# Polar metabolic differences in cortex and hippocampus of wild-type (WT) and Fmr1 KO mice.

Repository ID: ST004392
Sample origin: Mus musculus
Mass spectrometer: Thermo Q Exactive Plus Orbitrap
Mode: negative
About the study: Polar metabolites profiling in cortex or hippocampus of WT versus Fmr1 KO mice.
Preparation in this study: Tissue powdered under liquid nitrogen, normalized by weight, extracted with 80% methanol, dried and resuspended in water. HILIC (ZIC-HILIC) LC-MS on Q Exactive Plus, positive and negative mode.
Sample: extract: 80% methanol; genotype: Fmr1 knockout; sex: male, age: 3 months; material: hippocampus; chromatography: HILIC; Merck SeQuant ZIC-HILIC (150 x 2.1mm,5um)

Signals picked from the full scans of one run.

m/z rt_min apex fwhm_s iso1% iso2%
164.046 3.52 4.3e4 7 - -
134.071 3.52 3.9e4 12 - -
165.077 3.52 3.3e4 13 - -
123.019 3.52 3.2e4 6 - -
97.039 3.52 3.0e4 16 - -
142.040 3.52 3.0e4 4 - -
164.115 3.54 5.0e4 238 - -
112.050 3.57 2.7e5 6 - -
718.028 3.57 5.9e4 28 - -
102.000 3.57 4.8e4 14 - -
107.035 3.59 2.3e5 6 - -
116.927 3.59 8.3e4 182 - -
263.044 3.59 5.7e4 19 - -
166.065 3.59 3.6e4 88 - -
169.974 3.59 3.3e4 16 - -
231.135 3.61 2.9e4 45 - -
177.022 3.64 5.0e4 27 - -
93.044 3.64 3.8e4 32 - -
722.353 3.64 3.1e4 22 - -
84.008 3.64 3.0e4 110 - -
112.050 3.66 2.8e5 4 - -
135.049 3.66 2.5e5 7 - -
227.067 3.66 1.7e5 23 8 -
130.086 3.66 1.3e5 7 - -
137.035 3.66 9.8e4 39 - -
101.944 3.66 4.7e4 10 - -
708.012 3.66 4.1e4 29 - -
91.029 3.69 1.2e5 6 - -
614.286 3.69 4.9e4 6 - -
149.060 3.69 3.0e4 78 - -
80.964 3.71 1.5e5 16 - -
614.788 3.72 3.1e4 38 - -
115.075 3.74 2.7e5 33 - -
134.040 3.74 5.1e4 9 - -
88.039 3.76 2.6e5 22 - -
191.082 3.76 2.2e5 33 9 -
130.086 3.76 1.6e5 53 - -
91.029 3.76 1.3e5 4 - -
238.108 3.76 6.6e4 83 - -
135.986 3.76 4.4e4 17 - -
233.191 3.76 3.1e4 94 - -
146.035 3.78 5.6e4 4 - -
119.024 3.78 4.7e4 7 - -
133.040 3.81 4.6e4 6 - -
108.055 3.81 4.2e4 17 - -
119.060 3.81 4.1e4 17 - -
158.071 3.81 3.6e4 6 - -
116.024 3.81 3.5e4 6 - -
216.089 3.81 3.4e4 6 - -
164.046 3.81 3.1e4 12 - -
161.082 3.81 3.0e4 7 - -
200.093 3.81 2.9e4 6 - -
153.991 3.83 4.9e4 160 - -
121.028 3.86 2.5e5 23 - -
614.537 3.86 5.1e4 23 59 -
175.115 3.86 4.6e4 74 - -
96.055 3.86 3.7e4 7 - -
112.050 3.88 3.2e5 12 - -
143.107 3.88 2.7e5 74 - -
134.051 3.88 9.7e4 9 - -
127.075 3.88 3.9e4 92 - -
152.001 3.90 1.0e5 17 - -
194.049 3.90 6.7e4 25 - -
805.716 3.90 5.8e4 23 - -
204.066 3.90 4.6e4 20 - -
304.097 3.90 3.8e4 23 - -
139.974 3.90 3.2e4 13 - -
187.108 3.93 8.4e4 58 - -
610.792 3.93 3.5e4 9 - -
200.057 3.93 3.4e4 7 - -
133.996 3.93 3.4e4 12 - -
436.195 3.93 3.1e4 33 - -
603.784 3.93 1.2e5 27 - -
167.057 3.95 5.9e4 189 - -
604.536 3.95 5.6e4 26 - -
134.062 3.95 4.6e4 10 - -
134.030 3.95 4.0e4 12 - -
604.035 3.98 1.6e5 29 8 -
252.088 3.98 7.9e4 29 - -
96.055 3.98 4.4e4 7 - -
212.094 3.98 3.2e4 13 - -
611.294 3.98 2.9e4 10 - -
91.029 4.00 2.2e5 26 - -
92.024 4.00 1.6e5 22 - -
134.041 4.00 1.3e5 13 - -
213.078 4.00 7.0e4 352 - -
328.065 4.00 6.6e4 36 - -
134.071 4.00 4.5e4 22 - -
116.024 4.00 4.1e4 14 - -
190.073 4.00 3.4e4 17 - -
604.787 4.00 3.3e4 23 - -
449.042 4.00 3.0e4 30 - -
447.044 4.00 3.8e4 35 - -
571.143 4.00 3.5e4 23 - -
154.946 4.02 9.2e4 9 - -
232.924 4.02 6.7e4 4 - -
110.035 4.02 6.6e4 14 - -
155.070 4.02 5.6e4 17 - -
101.944 4.02 3.9e4 35 - -
707.678 4.02 3.6e4 10 - -
